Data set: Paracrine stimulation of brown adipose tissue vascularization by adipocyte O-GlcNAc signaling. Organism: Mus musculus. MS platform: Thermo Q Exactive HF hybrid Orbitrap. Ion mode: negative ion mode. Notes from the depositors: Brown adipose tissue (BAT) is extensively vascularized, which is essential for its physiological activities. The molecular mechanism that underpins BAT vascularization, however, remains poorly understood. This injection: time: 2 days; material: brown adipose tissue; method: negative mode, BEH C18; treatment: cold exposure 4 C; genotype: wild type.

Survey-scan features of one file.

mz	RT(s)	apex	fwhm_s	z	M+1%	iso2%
294.953	684	1.7e4	90	-	-	-
479.322	686	1.5e4	6	-	-	-
747.567	686	4.2e4	8	-	-	-
872.567	687	1.5e4	13	1	57	-
522.322	687	1.4e4	4	-	-	-
505.332	688	1.9e5	5	1	37	7
804.579	688	5.7e4	11	1	49	-
736.521	688	2.2e4	6	1	41	-
748.573	688	2.0e4	8	1	25	-
362.941	689	1.5e4	93	-	-	-
311.295	689	4.2e4	5	1	27	-
348.909	690	1.4e4	87	-	-	-
322.904	691	1.9e4	115	-	-	-
414.899	691	2.5e4	95	-	-	-
750.532	691	1.3e4	8	-	-	-
373.930	694	1.3e4	91	-	-	-
878.595	695	1.7e4	9	-	-	-
454.938	695	1.3e4	89	-	-	-
599.529	696	6.7e4	14	-	-	-
337.311	696	8.1e4	5	1	23	-
609.559	697	2.3e5	14	1	36	7
626.549	697	5.7e4	16	1	40	-
600.532	697	2.7e4	15	-	-	-
601.525	697	1.9e4	14	1	55	-
858.531	697	1.8e4	13	1	63	-
790.542	698	9.0e4	11	-	-	-
386.904	698	2.0e4	86	-	-	-
792.549	698	1.3e4	10	-	-	-
278.924	698	5.2e4	101	-	-	-
318.917	698	2.7e4	96	-	-	-
143.035	698	1.5e4	2	-	-	-
791.546	700	4.9e4	12	-	-	-
280.921	700	1.9e4	99	-	-	-
328.945	701	7.7e4	97	-	-	-
121.944	701	2.1e4	99	-	-	-
300.974	701	1.5e4	123	-	-	-
210.937	702	3.4e4	102	-	-	-
383.353	702	1.3e4	6	-	-	-
152.978	702	3.4e4	98	-	-	-
170.944	702	2.9e4	123	1	22	-
300.950	702	2.7e4	86	-	-	-
305.943	702	1.8e4	91	-	-	-
447.143	702	1.6e4	142	-	-	-
304.927	702	1.5e4	107	-	-	-
356.940	703	1.1e5	104	-	-	-
250.929	703	2.3e4	84	-	-	-
459.327	704	1.5e5	5	1	36	6
260.958	704	7.4e4	97	-	-	-
495.303	704	2.3e4	5	1	34	29
220.965	704	1.7e5	104	-	-	-
464.920	704	2.5e4	87	-	-	-
368.938	705	2.1e4	89	-	-	-
143.035	705	1.6e4	7	-	-	-
396.933	706	4.5e4	98	-	-	-
436.925	706	1.3e4	93	-	-	-
826.563	708	8.1e4	8	1	47	17
894.551	708	2.0e4	9	1	57	-
817.505	708	1.6e4	7	-	-	-
143.035	709	1.6e4	7	-	-	-
776.548	710	4.3e4	8	-	-	-
699.499	710	1.4e4	7	-	-	-
844.537	711	1.3e4	7	1	41	-
777.552	712	2.2e4	9	-	-	-
574.451	712	1.6e4	9	1	40	-
748.525	715	1.7e4	10	-	-	-
850.565	717	9.3e4	9	1	55	-
918.551	717	2.5e4	8	1	53	-
720.499	717	1.6e4	7	1	53	-
986.539	717	1.4e4	9	1	41	-
747.520	718	4.2e4	11	-	-	-
174.978	718	1.3e4	14	-	-	-
898.486	718	2.5e4	8	1	62	-
852.573	718	1.4e4	9	-	-	-
762.512	719	2.5e5	9	1	51	13
830.498	719	5.3e4	9	1	50	-
143.035	719	1.7e4	12	-	-	-
747.568	720	2.0e4	10	-	-	-
769.506	721	1.3e5	7	1	45	13
582.511	721	2.6e4	8	1	46	-
446.376	723	2.1e4	5	1	34	-
146.983	723	1.6e4	95	-	-	-
572.482	723	1.3e4	8	-	-	-
146.966	727	1.5e5	103	-	-	-
854.596	727	2.5e4	11	-	-	-
834.530	727	2.1e4	11	1	57	-
115.997	727	2.0e4	98	-	-	-
766.543	728	7.1e4	12	1	49	-
192.971	728	2.0e4	98	-	-	-
885.553	730	2.1e5	9	1	52	16
450.315	731	3.0e4	8	1	21	-
953.542	731	2.3e4	9	1	56	-
143.035	732	1.8e4	8	-	-	-
449.312	732	1.4e5	9	-	-	-
826.563	737	9.5e4	10	1	54	16
446.376	737	3.2e4	11	1	33	-
143.035	737	1.8e4	3	-	-	-
232.044	738	3.4e5	4	-	-	-
894.551	738	2.6e4	9	1	49	-
806.498	738	1.4e4	10	1	62	-
738.510	739	7.4e4	9	1	50	12
129.019	740	1.8e4	11	-	-	-
788.527	740	2.4e5	9	1	51	13
856.515	740	4.6e4	9	1	62	18
924.501	740	2.3e4	9	1	44	-
900.598	741	2.5e4	18	-	-	-
832.610	742	9.0e4	19	1	52	-
861.554	743	2.1e4	9	1	54	-
901.602	743	1.3e4	18	-	-	-
899.586	746	2.5e4	14	-	-	-
365.342	746	1.4e4	5	-	-	-
776.548	747	2.1e4	9	1	41	-
569.337	747	1.9e4	8	1	37	-
830.594	748	2.1e5	14	1	53	-
966.571	748	2.2e4	13	-	-	-
129.019	748	1.8e4	8	-	-	-
898.582	748	4.7e4	14	-	-	-
99.006	748	3.9e4	119	-	-	-
84.991	748	2.3e4	119	-	-	-
201.038	750	1.3e4	18	-	-	-
742.541	751	3.2e4	12	1	49	-
747.520	751	1.8e4	13	1	49	-
157.012	752	9.7e4	125	-	-	-
860.523	752	1.8e4	10	1	48	-
361.163	752	1.6e4	31	-	-	-
870.552	752	1.6e5	9	1	46	14
938.538	752	6.9e4	11	1	59	19
850.565	752	3.1e4	11	1	63	-
1006.526	752	1.9e4	11	1	47	-
792.535	754	2.0e4	11	1	52	-
782.499	754	1.8e4	9	-	-	-
745.505	754	1.4e4	9	-	-	-
714.510	754	1.0e5	10	1	39	11
232.044	756	3.4e5	3	-	-	-
129.019	756	1.9e4	7	-	-	-
232.044	757	3.4e5	2	-	-	-
765.531	760	5.5e4	10	-	-	-
852.581	760	2.3e4	13	-	-	-
881.522	760	2.0e4	6	1	55	-
763.515	761	3.0e4	10	-	-	-
832.514	761	2.7e4	10	-	-	-
143.035	762	1.7e4	5	-	-	-
764.528	762	1.1e5	10	-	-	-
762.512	762	5.6e4	10	-	-	-
830.498	762	1.3e4	12	1	72	-
853.584	762	1.3e4	12	-	-	-
766.533	763	1.3e4	9	-	-	-
210.937	763	2.4e4	14	-	-	-
365.342	763	1.3e4	13	-	-	-
129.019	764	1.5e4	4	-	-	-
464.920	765	2.0e4	14	-	-	-
414.899	765	1.8e4	15	-	-	-
165.979	765	2.7e5	31	-	-	-
250.929	765	1.8e4	12	-	-	-
790.543	765	1.6e4	10	1	46	-
92.928	766	2.6e4	14	-	-	-
527.446	766	2.1e4	9	-	-	-
346.912	767	3.5e4	12	-	-	-
857.522	767	3.2e4	5	1	52	-
300.950	767	2.1e4	12	-	-	-
368.938	767	1.7e4	14	-	-	-
143.035	767	1.5e4	2	-	-	-
396.933	768	3.6e4	13	-	-	-
318.917	768	1.9e4	13	-	-	-
738.510	768	1.7e4	12	-	-	-
828.579	768	3.7e4	4	1	53	-
254.988	769	3.0e4	15	-	-	-
492.915	769	2.5e4	14	-	-	-
121.944	769	2.2e4	11	-	-	-
322.976	769	1.9e4	14	-	-	-
373.930	769	1.7e4	7	-	-	-
520.909	769	1.6e4	12	-	-	-
100.934	770	1.8e5	6	-	-	-
771.522	770	1.6e5	6	1	42	10
115.921	770	1.6e5	5	-	-	-
174.002	770	1.3e5	5	-	-	-
130.944	770	5.7e4	7	-	-	-
197.963	770	3.4e4	7	-	-	-
101.934	770	2.3e4	4	-	-	-
144.924	770	2.1e4	4	-	-	-
333.938	770	2.1e4	4	-	-	-
305.943	770	2.0e4	10	-	-	-
265.950	770	1.7e4	7	-	-	-
159.986	770	1.7e4	3	-	-	-
116.921	770	1.7e4	4	-	-	-
339.894	770	2.4e4	4	-	-	-
244.888	770	2.3e4	4	-	-	-
458.879	770	2.1e4	3	-	-	-
312.875	770	2.1e4	3	-	-	-
430.884	770	1.6e4	4	-	-	-
407.882	770	1.3e4	2	-	-	-
254.917	771	1.7e5	4	-	-	-
186.929	771	1.3e5	4	-	-	-
145.051	771	8.6e4	5	1	7	-
322.904	771	8.6e4	4	1	9	-
260.873	771	5.6e4	3	-	-	-
390.892	771	4.4e4	3	-	-	-
238.891	771	3.4e4	2	-	-	-
343.995	771	3.0e4	6	-	-	-
328.861	771	3.0e4	3	-	-	-
181.938	771	3.0e4	3	-	-	-
